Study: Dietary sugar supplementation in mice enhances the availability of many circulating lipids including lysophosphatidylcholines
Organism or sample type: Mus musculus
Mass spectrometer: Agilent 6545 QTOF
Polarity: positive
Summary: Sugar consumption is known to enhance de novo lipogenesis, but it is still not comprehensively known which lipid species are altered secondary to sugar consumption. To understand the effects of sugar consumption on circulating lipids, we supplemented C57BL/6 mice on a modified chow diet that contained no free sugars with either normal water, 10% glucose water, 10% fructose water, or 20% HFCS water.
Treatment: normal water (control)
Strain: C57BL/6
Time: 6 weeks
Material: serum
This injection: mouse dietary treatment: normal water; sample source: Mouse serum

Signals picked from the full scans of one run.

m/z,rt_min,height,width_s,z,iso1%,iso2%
508.2,1.96,8.5e2,7,1,40,-
445.2,1.96,8.4e2,8,-,-,-
371.2,1.96,5.1e2,8,-,-,-
622.4,1.96,4.3e2,5,-,-,-
428.1,1.96,4.2e2,4,-,-,-
233.1,1.96,3.6e2,5,-,-,-
446.2,1.97,1.3e3,5,-,-,-
490.3,1.97,1.1e3,8,-,-,-
157.1,1.98,4.1e2,9,-,-,-
504.3,1.99,1.2e3,4,-,-,-
159.1,1.99,1.0e3,7,-,-,-
185.1,1.99,7.9e2,8,-,-,-
797.3,1.99,5.9e2,7,-,-,-
636.4,1.99,4.2e2,4,-,-,-
527.3,1.99,3.5e2,3,-,-,-
327.2,1.99,3.5e2,8,-,-,-
219.2,2.00,9.2e2,5,-,-,-
427.1,2.00,1.5e3,8,-,-,-
760.5,2.00,3.5e2,5,-,-,-
158.2,2.00,3.3e2,5,-,-,-
588.4,2.00,3.2e2,5,-,-,-
446.2,2.01,1.3e3,2,1,36,-
177.1,2.01,3.9e2,6,-,-,-
491.3,2.02,5.7e2,5,-,-,-
456.3,2.03,8.4e2,8,-,-,-
804.5,2.03,3.6e2,12,-,-,-
716.4,2.03,3.3e2,4,-,-,-
1122.7,2.04,7.8e2,62,-,-,-
309.1,2.04,7.0e2,6,-,-,-
353.4,2.04,5.8e2,7,-,-,-
686.4,2.04,4.7e2,4,-,-,-
880.8,2.04,2.8e2,3,-,-,-
409.3,2.05,6.2e2,6,-,-,-
245.2,2.05,5.7e2,5,-,-,-
300.2,2.05,4.9e2,4,-,-,-
251.1,2.05,4.2e2,4,-,-,-
491.8,2.05,4.0e2,5,-,-,-
223.2,2.05,3.9e2,4,-,-,-
483.4,2.05,3.7e2,6,-,-,-
535.3,2.06,4.5e2,8,-,-,-
